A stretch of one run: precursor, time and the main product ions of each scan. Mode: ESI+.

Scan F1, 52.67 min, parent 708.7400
184.1717:100  185.1363:28  186.0600:16  652.6993:9

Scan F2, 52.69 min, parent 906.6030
287.2065:32  320.3956:43  355.0157:32  429.3762:56  627.6885:37  720.7988:36  751.4216:43  754.8105:35  763.0504:26  793.8021:36  864.4567:26  872.1466:36  888.2051:32  889.0237:100

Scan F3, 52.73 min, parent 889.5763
345.3818:4  583.2999:3  605.5088:3  629.7708:100  630.7838:4  647.9268:3  706.7582:9  776.9370:4  778.0004:4  831.6886:4  844.3071:4  857.8271:5  871.7312:22  872.8561:4

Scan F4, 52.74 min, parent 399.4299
124.0418:5  199.1863:9  213.1518:4  255.2165:27  273.3418:15  287.3466:8  299.2878:100  300.0013:5  301.2191:5  311.3542:12  323.3931:4  328.3683:8  342.7405:6  343.3650:7

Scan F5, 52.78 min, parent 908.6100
364.4078:19  584.7974:100  603.7985:59  626.8158:13  655.4706:12  722.6437:45  849.0635:19  864.8301:11  873.9144:15  877.1011:17  887.3208:12  890.0576:18  890.9542:63  891.9193:15

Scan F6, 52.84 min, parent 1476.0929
706.8942:2  732.7885:100  733.8035:4  742.9199:3  744.0172:6  744.8009:96  745.5798:4  746.8294:17  758.8107:14  915.9543:6  927.8789:6  1109.9447:2  1417.4445:5

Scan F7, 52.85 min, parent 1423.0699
689.8237:3  690.7499:100  691.7595:47  704.8169:11  705.8281:4  716.7832:2  732.7311:59  733.7507:34  746.7816:10  747.8038:4  873.8258:5  915.9312:9  1363.4135:3  1364.4700:6

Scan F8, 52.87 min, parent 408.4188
112.8744:22  125.1458:43  155.1591:29  179.2033:42  254.2794:29  306.2988:18  338.3776:53  371.6690:34  379.6828:21  391.4533:100

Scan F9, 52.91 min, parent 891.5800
438.0599:7  605.7266:8  629.7646:20  630.7689:22  631.7915:100  706.9824:8  733.0055:8  760.8989:10  817.5369:12  831.1575:11  833.9539:10  859.8372:22  873.2552:23  874.0087:38

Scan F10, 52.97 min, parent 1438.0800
705.8776:24  706.7970:68  707.7731:2  720.7839:8  732.7736:100  733.7873:16  734.7959:2  746.7777:14  889.9677:5  915.9069:41  916.9436:17  1379.4713:5

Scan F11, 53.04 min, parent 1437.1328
704.8615:3  705.8301:64  719.8546:4  732.7725:97  733.8342:3  746.8322:10  835.9083:2  915.8510:100  916.8392:5

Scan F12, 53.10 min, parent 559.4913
405.4767:10  447.4989:100  487.6938:3  541.6321:2  544.6067:10

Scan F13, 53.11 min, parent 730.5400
184.1138:100  669.7892:9  670.7218:60  671.7111:12  711.8247:3  712.8391:3

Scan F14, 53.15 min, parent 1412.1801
705.8557:80  706.8378:100  707.8014:24  719.7871:2  720.8065:4  888.9095:33  889.9216:63  890.9275:21

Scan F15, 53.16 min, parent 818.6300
95.0844:3  96.0032:3  104.1062:3  124.9998:6  142.1225:12  184.0731:100  185.0767:16  186.0772:6  217.1373:3  233.0677:7  459.1967:5  555.7954:3  683.2596:3  712.9104:3

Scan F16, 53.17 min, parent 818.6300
184.1690:33  518.5099:16  631.7556:14  633.6593:79  635.7852:10  677.6703:34  706.7426:10  732.8850:40  733.8140:100  758.9005:15  759.8047:15  760.8806:42  800.8411:71  801.9183:15

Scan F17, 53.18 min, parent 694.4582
184.0763:62  185.1507:13  553.7737:17  631.7198:34  636.8053:42  638.6354:39  648.8243:17  649.6313:43  651.6545:25  658.7944:18  659.7965:28  675.7927:35  676.7101:81  677.6469:100

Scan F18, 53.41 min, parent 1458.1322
544.7812:6  668.7625:25  695.6902:15  727.8611:79  747.1892:8  754.8152:100  758.7907:5  760.0406:8  883.0974:18  884.0061:26  884.9274:19  1272.5682:6  1346.4445:5  1442.3839:16

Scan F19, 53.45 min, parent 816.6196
184.1777:30  629.8796:13  630.8447:19  631.7962:100  657.6403:3  658.7190:3  705.0596:3  757.6489:3  758.8871:57  760.0679:3  798.8475:2  799.6996:3

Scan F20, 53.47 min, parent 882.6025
308.3093:100  363.3878:14  364.4415:17  505.6947:15  559.7930:16  627.5789:14  696.8134:37  742.9526:16  822.7891:34  824.9012:17  826.1149:12  847.6182:13  850.8518:12  866.0565:29

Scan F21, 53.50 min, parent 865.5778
605.8386:5  680.9229:5  732.8453:14  733.8501:29  734.8164:100  735.7529:3  755.4585:2  848.0928:4

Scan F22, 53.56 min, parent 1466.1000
706.8125:3  707.8046:3  732.8464:89  733.8029:100  734.7727:21  746.8333:15  747.8241:15  748.7897:4  758.8153:3  759.8049:5  915.8590:4  916.8879:6  917.8822:2  1406.4463:5

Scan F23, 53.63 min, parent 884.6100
352.3821:9  549.6782:14  602.3785:15  605.8537:12  690.0410:9  690.7747:34  700.0148:11  824.8274:30  826.9688:51  838.8585:9  848.8616:12  852.9062:23  867.0366:100  868.0453:13

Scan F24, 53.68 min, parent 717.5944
184.1124:100  576.7231:2  699.9192:13

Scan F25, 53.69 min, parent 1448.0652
690.7540:54  704.8910:9  714.8873:6  715.7886:16  716.7942:100  730.7989:14  732.7668:78  733.8812:7  742.7140:5  746.9176:10  758.1560:6  758.7759:80  899.9803:6  915.8999:6

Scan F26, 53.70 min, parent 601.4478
428.5162:37  442.5085:15  456.6504:7  459.5626:9  475.4860:21  526.7758:8  543.7502:13  544.6556:12  545.5243:19  564.7191:9  565.7402:11  582.7319:78  583.7037:100  584.5939:14

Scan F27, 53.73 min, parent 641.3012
268.2492:2  340.2278:25  585.6325:5  622.2424:3  622.9101:7  623.8140:33  624.5032:100

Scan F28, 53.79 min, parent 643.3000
269.3308:13  340.1576:5  341.1735:4  342.1888:16  587.5182:3  624.1702:4  625.6024:30  626.4070:100  627.4429:2

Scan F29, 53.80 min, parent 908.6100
584.7571:100  585.8345:7  597.7071:2  605.8595:4  668.3085:2  714.6882:3  722.8754:14  746.5980:11  844.9449:3  850.9519:7  877.0780:4  884.1421:3  891.1333:13  892.0331:6

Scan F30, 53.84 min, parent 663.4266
109.1015:2  184.0728:7  307.2626:15  308.2664:11  309.2741:3  439.2034:10  495.2655:80  522.5239:100  550.3156:11  551.3288:77  606.3829:4  607.3917:34

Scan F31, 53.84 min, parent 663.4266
522.7493:48  533.6219:3  551.6274:13  605.8453:4  606.6975:17  607.6241:100  608.2620:4  644.8512:4  645.8019:7

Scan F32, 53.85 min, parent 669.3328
526.7856:12  544.6701:15  545.7393:16  552.8773:28  557.7151:9  566.6242:10  571.8597:15  611.7152:22  612.7690:35  613.6350:94  624.7502:18  650.8421:69  651.8502:100  652.5731:29

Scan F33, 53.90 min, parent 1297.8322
540.7926:12  732.7603:3  758.7838:100  759.8676:36  760.6923:5  1007.0062:4  1206.9857:3

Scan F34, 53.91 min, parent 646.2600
268.2792:5  364.4312:94  391.6673:4  533.6105:10  534.7346:11  574.6534:4  587.8572:6  589.5422:29  590.6832:15  603.7996:5  609.9285:7  627.8120:72  628.8077:100  629.7286:26

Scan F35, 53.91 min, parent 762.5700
124.9996:2  184.0732:100  185.0768:24  186.0774:24  187.0809:6

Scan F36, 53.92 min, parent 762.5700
184.1303:88  185.0655:38  186.1206:26  187.1857:4  577.6938:100  578.5470:5  621.7448:4  703.5594:4  719.7709:3  744.9102:4

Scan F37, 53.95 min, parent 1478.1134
720.7676:91  721.7596:34  732.7471:4  734.7759:14  735.8295:5  746.8966:4  758.7805:100  759.7845:38  772.7957:15  773.8341:7  903.9917:5  941.9200:7  1419.4613:5  1420.3943:4

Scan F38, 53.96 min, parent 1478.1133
720.7621:87  732.8048:4  734.7937:12  746.7858:5  758.7845:100  759.7643:4  772.8222:14  903.9036:5  941.8693:6  1419.4105:5

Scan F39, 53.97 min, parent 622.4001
309.3783:4  506.4178:4  564.6992:11  565.5439:11  566.4620:100  567.2865:5  577.6819:8  586.6690:5  587.7700:5  593.3451:4  594.5935:4  603.8690:4  604.8049:75  605.6789:16

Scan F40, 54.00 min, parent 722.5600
184.1418:100  185.1153:18  186.0670:4  227.2824:2  597.6829:20  598.6718:13

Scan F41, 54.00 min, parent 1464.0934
704.7923:6  705.8484:24  706.7960:41  720.7925:5  732.7911:100  733.8849:4  746.8237:15  758.8425:69  759.8196:14  772.9515:10  915.9515:7  941.8738:23  942.9183:13  1405.5225:7

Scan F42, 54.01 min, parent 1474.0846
714.7778:35  715.8058:40  716.8273:60  729.8104:4  730.8082:7  732.8638:5  742.7991:8  758.8078:100  759.8175:49  760.9357:12  772.8250:17  773.8544:6  941.9591:11  1415.6637:5

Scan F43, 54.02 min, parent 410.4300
97.0511:20  239.2650:10  309.3080:11  311.7878:15  313.2767:20  342.0606:11  353.6593:14  373.6779:14  380.6522:28  382.4127:26  391.6568:92  393.4070:100

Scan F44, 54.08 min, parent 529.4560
338.8143:5  358.3093:7  398.7118:20  411.7600:9  413.7224:11  424.7313:9  466.7344:15  471.7591:9  472.6825:7  473.5501:24  483.4756:8  510.7755:14  511.7112:100  512.4521:10

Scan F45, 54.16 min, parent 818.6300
184.1594:100  185.0074:7  605.8131:8  606.7634:7  631.6571:12  632.8956:11  633.7832:51  678.0471:4  758.1666:4  759.0394:8  759.8174:8  760.9824:10  800.9103:22  801.9774:3

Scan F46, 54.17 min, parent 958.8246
384.2056:25  753.8591:14  757.0658:90  757.7528:100  758.9077:24  759.8300:17  785.9629:14  846.1139:18  847.9972:16  898.9231:17  901.0681:16  924.1857:23  940.4596:17  941.1641:36

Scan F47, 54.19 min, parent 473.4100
113.1310:6  132.1704:36  132.9347:4  135.1519:56  137.1754:22  177.2307:21  201.2229:6  247.2377:23  248.2964:36  249.2530:31  403.6683:5  417.3578:100  418.0273:7  456.4910:7

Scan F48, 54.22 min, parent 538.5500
283.2463:3  493.7563:3  505.2977:10  519.8970:4  520.7337:37  521.5839:100  522.5383:6

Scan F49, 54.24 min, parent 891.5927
631.7808:14  758.8729:12  759.8851:33  760.8147:100  761.8810:4  873.9617:4

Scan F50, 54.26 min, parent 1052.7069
548.6968:26  566.7596:7  710.9342:7  872.8015:8  890.8522:13  895.0006:3  1034.9685:100  1035.8556:7

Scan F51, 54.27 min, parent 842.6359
184.0663:7  629.6981:2  655.8212:11  656.7762:21  657.7782:100  658.6128:3  782.9266:3  783.8617:2  784.7776:12  824.9236:11

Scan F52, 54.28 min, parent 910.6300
307.2947:8  575.8073:7  603.8462:10  605.8434:30  716.8489:37  723.7679:8  724.8015:100  725.8510:9  740.8284:7  799.1149:17  852.6543:19  873.9799:7  892.1168:10  893.0010:22

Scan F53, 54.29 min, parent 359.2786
84.9980:6  105.1120:13  113.1445:9  135.0713:100  173.1844:7  175.9250:6  185.0656:9  185.8286:18  191.2177:34  211.8701:7  271.2787:8  301.3262:8  304.1846:7  341.4237:98

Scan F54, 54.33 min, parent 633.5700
177.2214:12  191.1839:13  267.3303:15  268.3296:28  292.3519:66  293.3126:30  330.3713:18  347.4022:70  348.3992:100  349.4186:56  558.7357:20  559.8226:36  577.5945:27  615.7391:32

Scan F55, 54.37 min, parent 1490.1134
706.8596:3  732.7530:90  733.5681:3  746.7769:13  758.8160:100  759.8730:3  772.8054:15  915.9149:4  941.8834:5  1431.5297:6

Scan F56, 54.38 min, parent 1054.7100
309.2980:4  548.7394:11  549.7094:17  550.6907:18  566.7815:8  711.6335:4  712.6265:5  874.9283:10  891.0348:8  892.8334:12  943.0171:6  997.5171:3  1036.1600:5  1036.9897:100

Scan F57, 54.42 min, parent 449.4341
95.1332:13  137.1269:40  141.1618:20  183.2159:55  197.2479:71  225.2811:100  235.2837:46  277.3341:27  282.1270:12  296.1728:10  361.6587:17  375.6525:53  391.7479:17

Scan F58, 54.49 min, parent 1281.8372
652.1068:22  713.6439:23  758.8767:100  759.6913:23  785.6108:27  786.9545:62  916.7975:21  991.1967:42  1127.4509:29  1170.5262:34  1219.0214:22  1260.7443:23  1263.2136:34  1264.8304:35

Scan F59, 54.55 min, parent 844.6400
184.1895:29  185.0920:8  561.8257:9  631.8710:13  657.8662:10  659.8385:100  732.6892:11  758.8960:17  759.8826:32  784.8228:12  785.8922:14  786.9275:21  826.3195:12  826.9816:28

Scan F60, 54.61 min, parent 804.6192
184.1333:100  184.8881:7  504.7055:5  549.8206:6  605.8386:23  618.8101:7  619.8438:41  621.7289:8  663.0704:7  745.6571:57  746.8826:13  786.2963:5  786.9690:20  787.8298:5

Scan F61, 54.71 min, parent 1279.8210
444.9364:25  568.7826:24  741.3766:18  742.3366:25  758.7223:24  770.7107:20  784.7853:39  785.8876:15  989.1414:100  1020.2885:17  1159.1824:41  1168.5283:28  1181.8982:35  1222.5056:19

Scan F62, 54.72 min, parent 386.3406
161.9829:25  188.8489:26  203.0857:29  301.3123:23  337.6949:22  342.6564:26  352.7610:19  356.6798:100  358.6895:28

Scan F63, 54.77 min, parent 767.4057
184.1178:19  393.4775:3  625.7155:30  626.7147:100  627.6649:2  669.6499:3  749.1079:5  750.4689:87  751.2423:3

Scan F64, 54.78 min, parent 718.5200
184.1617:100  185.1536:19  186.1366:2  476.4740:3  477.4908:5  575.7289:6  576.7183:47  577.6961:11

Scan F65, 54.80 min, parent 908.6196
236.8120:21  502.4867:17  603.6705:18  630.7891:27  723.6675:36  764.0281:25  815.1366:18  835.2362:24  848.8151:23  868.5039:28  869.1255:26  879.4349:20  890.1653:21  891.0402:100

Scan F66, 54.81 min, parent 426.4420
109.1206:22  155.1964:26  260.0911:29  339.9867:59  371.2942:28  380.6521:100  381.6689:28  382.6607:46  389.6974:32  391.4342:31

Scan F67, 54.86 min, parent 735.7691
184.0732:99  185.0761:8  186.0783:6  368.3888:97  369.3919:100  631.5466:2

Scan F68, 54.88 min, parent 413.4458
135.1259:3  313.1183:3  321.2864:3  329.6717:5  343.8638:5  353.2635:5  354.8617:2  369.4396:100  370.3793:5  380.8346:5  382.8018:4  394.7137:34  396.4851:4

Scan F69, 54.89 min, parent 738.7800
120.9660:47  135.1167:7  146.9816:51  164.0082:99  184.0733:35  185.0769:10  279.2677:13  439.2152:5  533.4919:12  555.4783:10  575.5021:70  597.4844:100  679.4673:50  695.4607:18

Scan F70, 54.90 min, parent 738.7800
164.1779:2  555.7414:3  597.7083:38  615.8010:2  679.7386:100  680.7096:5  693.8738:3  695.6984:77  720.8550:8  721.8134:4

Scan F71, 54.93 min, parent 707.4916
184.0887:100  185.0349:14  648.8171:2  649.7363:6  651.6957:2  661.9596:4  688.8617:4  689.7876:6

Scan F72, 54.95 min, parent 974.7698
368.3883:8  439.2030:37  495.2650:100  551.3280:56  607.3897:9

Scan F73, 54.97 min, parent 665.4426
120.0416:27  123.1175:31  173.8952:26  180.8263:31  184.0705:37  286.0052:31  352.3939:40  496.2644:40  497.2670:65  552.3331:85  553.3356:100  581.4210:33  609.4594:52  665.4359:61

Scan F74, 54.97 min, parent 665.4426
342.2498:8  459.5628:7  552.4957:7  553.5325:9  555.3306:6  580.6008:12  581.7020:10  607.7794:21  608.5836:81  609.5674:100  630.8670:7  646.7855:37  647.7343:43  648.7529:20

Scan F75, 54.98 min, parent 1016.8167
104.8551:6  111.9079:6  115.1072:6  184.0720:12  270.2627:6  281.2476:100  283.2626:15  297.3390:6  309.2787:94  465.5642:9

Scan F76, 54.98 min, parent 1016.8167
281.3179:60  309.3407:100  410.4453:5  441.5251:5  569.8885:4  607.6414:6  746.8010:4  847.9135:7  883.1252:9  919.6146:5  957.0038:8  982.1427:7  999.0743:15  999.9889:17

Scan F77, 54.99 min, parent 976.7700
95.0856:2  281.2474:93  309.2787:100  439.2037:5  440.2068:6  441.2091:2  495.2657:10  496.2687:19  497.2715:10  551.3284:5  552.3313:9  553.3356:7

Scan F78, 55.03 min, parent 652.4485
439.2033:27  495.2654:100  551.3284:72  607.3907:18

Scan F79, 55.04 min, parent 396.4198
114.1538:25  138.9912:27  268.3381:26  327.1633:20  334.3840:25  341.3704:100

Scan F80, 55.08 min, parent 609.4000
496.4414:5  497.4409:9  551.6046:3  552.5672:34  553.5178:100  590.8062:3  591.8337:3

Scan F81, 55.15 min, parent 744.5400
184.1199:13  185.0664:3  601.7333:9  602.7942:14  603.7227:100  604.5784:2

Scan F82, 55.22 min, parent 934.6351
307.3378:20  603.8449:24  609.8627:16  629.8676:29  668.4697:16  740.6851:18  748.7275:28  796.0640:17  858.8868:17  876.8600:23  878.2710:17  916.0864:39  916.9658:100  917.7009:30

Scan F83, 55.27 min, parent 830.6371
184.1676:43  575.7590:21  631.7870:12  643.8592:8  644.7708:15  645.8896:100  647.8238:9  732.8521:6  743.8013:10  770.9508:13  771.7720:58  772.8038:16  812.9589:34  813.9758:8

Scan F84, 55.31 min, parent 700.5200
309.3659:3  335.3924:14  336.3610:22  337.3884:12  362.3825:3  364.3919:72  365.3991:100  366.3643:45  390.4180:15  391.3893:19  392.3993:10  559.6630:5  681.7398:19  682.7236:31

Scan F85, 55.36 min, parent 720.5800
184.1108:100  185.0905:20  186.0879:3  677.6420:10

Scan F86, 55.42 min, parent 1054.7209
550.7625:17  568.7432:100  569.6834:2  729.5936:2  730.8384:24  892.8318:40  1037.0686:3

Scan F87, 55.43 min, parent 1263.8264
310.9112:21  327.7119:25  628.5905:21  633.4737:38  667.8719:20  671.1982:18  905.8423:18  973.1859:100  1070.4930:18  1101.8864:41  1104.9733:44  1129.1393:19  1144.2003:27  1246.5690:35

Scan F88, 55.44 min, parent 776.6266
95.0856:6  97.1012:4  109.1010:4  121.1013:4  124.9998:5  184.0732:100  185.0769:29  186.0775:31  187.0804:7

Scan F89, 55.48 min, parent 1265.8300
685.7552:51  705.5561:31  941.0455:55  943.1180:63  968.2802:41  1034.4674:47  1051.9808:62  1126.3623:41  1134.4818:58  1154.9410:100  1206.0092:42  1220.4324:30  1225.4564:37  1248.3923:59

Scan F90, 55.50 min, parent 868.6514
184.1882:30  308.2587:34  561.7520:26  589.8730:20  674.7373:23  682.7347:15  683.8748:100  755.9031:26  756.8167:28  808.8429:12  810.7147:96  832.8479:16  850.7064:93  851.7155:30

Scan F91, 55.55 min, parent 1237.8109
769.6771:44  774.7719:44  810.7444:27  811.9705:62  816.3828:28  830.0831:36  830.7175:100  886.8563:68  940.8638:37  971.9374:26  995.8196:40  996.5505:37  1109.0227:28  1149.7274:52

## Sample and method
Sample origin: Homo sapiens
MS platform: LTQ Orbitrap Velos
Study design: Lipidomics of primary human airway epithelial cells infected with icMERS-CoV or mock-infected, sampled over a 0-48 h time course. The study asks how the host lipid profile changes during coronavirus infection.
Method: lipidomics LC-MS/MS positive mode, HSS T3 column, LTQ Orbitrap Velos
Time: 36 h
Material: primary human airway epithelial cells
Treatment: icMERS-CoV infection
Title: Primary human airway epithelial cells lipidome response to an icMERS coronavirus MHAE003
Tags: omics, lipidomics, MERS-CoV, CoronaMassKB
